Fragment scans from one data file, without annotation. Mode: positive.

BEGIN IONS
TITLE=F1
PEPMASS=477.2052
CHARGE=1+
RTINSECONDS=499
272.2158 6
286.1638 8
296.2064 9
314.1365 46
315.2484 6
316.2517 15
327.3130 8
329.1940 9
331.2051 6
343.2880 8
345.2029 7
347.1369 14
356.2070 6
361.2614 10
363.2296 7
365.1752 11
369.1232 15
378.1593 8
386.1561 10
387.1760 100
405.2593 14
412.0177 6
416.3482 10
417.2020 7
430.2114 7
431.2241 6
432.2031 15
433.2252 7
440.1674 9
441.2253 7
446.3646 8
458.2179 98
459.2564 63
460.3952 11
467.5650 44
468.3597 9
END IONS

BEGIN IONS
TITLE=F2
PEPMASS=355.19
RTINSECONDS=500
165.1069 7
183.1504 17
195.2315 7
218.1237 6
224.2135 20
231.1922 4
248.1570 5
249.1226 4
264.1467 5
266.1987 10
273.1688 11
289.1700 10
319.1433 33
320.3079 4
336.2424 7
337.2311 100
338.3660 11
345.3518 5
END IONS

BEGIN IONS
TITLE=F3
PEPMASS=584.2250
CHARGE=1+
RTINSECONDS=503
242.1754 21
365.3134 11
391.7765 9
393.2984 10
413.3771 10
421.1732 31
422.1828 15
436.3504 25
437.2148 15
450.1107 10
452.5130 13
455.2150 13
463.3341 20
464.3410 10
467.1069 9
468.0917 24
469.2600 10
470.2451 19
484.2652 11
494.0816 10
509.4586 13
521.3066 10
523.2618 13
524.2421 17
525.3571 13
526.3149 15
534.9996 11
537.2096 9
539.2832 48
540.3763 10
553.3156 10
554.2800 9
565.2446 100
566.2183 74
567.2526 34
574.6697 30
END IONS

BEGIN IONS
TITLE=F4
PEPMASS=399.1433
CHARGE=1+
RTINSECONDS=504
136.1703 4
247.1774 3
250.1444 100
265.1189 27
298.1132 42
380.3617 8
381.2074 5
382.1160 3
END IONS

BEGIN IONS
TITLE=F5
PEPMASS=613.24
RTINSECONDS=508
330.2492 13
367.6672 7
368.2889 8
405.4484 9
407.3167 10
422.3228 14
423.2489 12
447.2160 13
450.2265 17
451.2251 11
452.2802 9
465.3500 16
476.4700 9
483.4177 14
484.4207 9
492.3225 7
494.1654 8
496.2527 10
497.3064 13
498.2488 8
499.3146 12
500.2493 12
516.1705 8
525.0120 10
537.9589 10
552.2238 12
553.2212 13
554.2585 11
555.4639 7
568.3425 28
569.4395 11
582.3481 17
594.3074 100
595.2895 87
596.2314 16
603.1426 14
END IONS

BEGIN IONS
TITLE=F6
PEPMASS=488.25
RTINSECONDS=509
259.2317 5
281.1947 7
285.2884 6
325.2950 8
326.3890 9
340.2349 6
341.1646 6
356.3358 9
357.1570 6
359.2931 7
367.1583 13
373.2915 7
374.3304 7
381.2241 6
386.2755 8
389.4023 6
397.0657 11
398.2812 15
407.2692 6
414.0627 8
416.3798 9
422.6637 9
425.1791 5
428.0672 12
429.2964 12
441.3314 10
443.3804 15
444.2982 10
451.3717 6
452.2878 9
457.0910 6
458.1419 7
469.2623 100
470.2052 60
471.2419 15
479.3547 7
END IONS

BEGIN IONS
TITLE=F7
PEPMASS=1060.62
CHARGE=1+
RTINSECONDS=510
391.4492 10
463.2764 21
464.4077 15
594.3610 15
595.4946 14
610.4085 4
707.4476 39
708.4935 56
709.4604 8
723.4005 18
724.4210 5
742.6667 10
743.6638 10
814.4479 28
815.5066 100
816.5109 38
817.5908 6
833.7235 6
916.7181 5
944.8878 4
946.1505 17
946.7610 33
947.6157 12
961.7043 7
987.7180 23
988.7805 9
1017.5209 4
1023.6179 6
1024.6039 5
1025.5890 7
1030.8379 4
1031.5529 26
1032.7091 6
1041.6694 44
1042.6252 23
1043.6204 8
END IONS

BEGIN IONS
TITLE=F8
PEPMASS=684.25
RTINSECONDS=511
431.0232 12
455.2124 15
459.0277 9
460.5643 14
461.2260 11
491.7545 11
497.3251 9
507.7755 10
516.7188 10
521.3154 20
522.3091 10
527.2084 39
536.1387 11
537.3046 11
550.2651 11
552.1916 14
554.4082 23
564.7584 19
568.3453 33
569.3163 16
570.2984 13
578.3403 9
593.1525 9
597.4937 10
622.7222 16
623.7290 14
624.4075 12
625.2667 15
639.2248 30
640.3018 16
641.3376 16
653.3653 10
665.2689 100
666.2620 87
667.2838 40
669.7274 10
END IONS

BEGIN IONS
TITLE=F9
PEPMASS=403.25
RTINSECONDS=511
140.0833 9
242.1840 4
246.1568 5
251.1429 3
272.2698 5
282.2646 4
283.2766 4
285.2285 14
286.2126 8
288.2816 10
290.2050 3
312.2551 4
313.1306 4
314.1462 4
315.1389 5
334.2842 4
337.4129 4
342.1262 5
343.1700 5
344.2722 4
355.1402 6
356.2815 4
357.1959 5
358.2042 7
359.1836 6
366.3812 5
367.2953 9
368.3025 4
372.2392 4
373.2577 4
384.2299 100
385.1973 63
386.2083 15
393.1893 8
394.0269 18
394.9627 6
END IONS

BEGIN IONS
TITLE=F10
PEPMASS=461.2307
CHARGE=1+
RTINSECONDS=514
203.1577 9
232.0562 11
242.1083 100
295.3482 10
297.2036 12
298.2074 20
299.3090 7
313.0134 13
329.3725 11
331.1902 9
332.3870 8
340.2433 19
343.2006 25
344.0621 10
348.2372 9
350.3079 8
359.3405 7
372.2085 7
378.6903 8
390.3242 7
395.6502 16
400.2629 8
402.1931 8
415.1182 8
416.3046 12
418.2431 10
424.3666 10
425.1583 13
426.3452 9
432.5174 9
439.7018 9
442.2311 83
443.2444 67
444.3676 23
451.0897 27
451.9159 18
END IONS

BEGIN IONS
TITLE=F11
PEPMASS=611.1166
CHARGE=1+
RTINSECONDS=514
267.1844 12
355.1220 11
366.1793 32
367.1808 37
380.2831 16
382.2421 17
412.2715 11
445.0459 22
448.1406 15
449.0749 15
463.2710 16
464.1300 16
476.2112 12
479.0404 19
481.5130 13
490.3200 14
495.2104 25
496.4767 14
497.2423 14
498.6849 11
508.7401 13
509.3757 14
513.5551 15
520.2048 13
527.1168 16
543.3364 23
548.4553 12
550.1301 16
564.2112 12
565.1063 17
566.2870 24
567.3623 11
592.1763 100
593.1902 79
594.2264 27
601.1926 25
END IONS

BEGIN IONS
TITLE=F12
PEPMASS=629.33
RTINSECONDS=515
347.2843 14
366.3869 10
384.3135 8
407.1926 8
438.1441 14
466.3253 11
467.2906 23
468.3241 12
481.2634 15
483.2607 7
486.4043 7
496.3968 7
497.2677 9
499.2015 7
509.2252 21
513.2995 23
514.3016 12
515.3302 10
516.5197 8
528.3032 7
539.0077 8
549.0662 9
555.6296 8
568.4117 17
569.3671 35
570.3207 8
584.2678 20
585.2539 11
586.3485 8
592.1417 8
593.4762 8
598.4159 14
610.3005 100
611.3081 62
612.2952 17
619.3533 18
END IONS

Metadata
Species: Bacillus
MS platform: LTQ FT
Material: bacterial colony
Method: nanoDESI LTQ FT
Dataset: MS/MS networking guided analysis of molecule and gene cluster families - Figure 1
Repository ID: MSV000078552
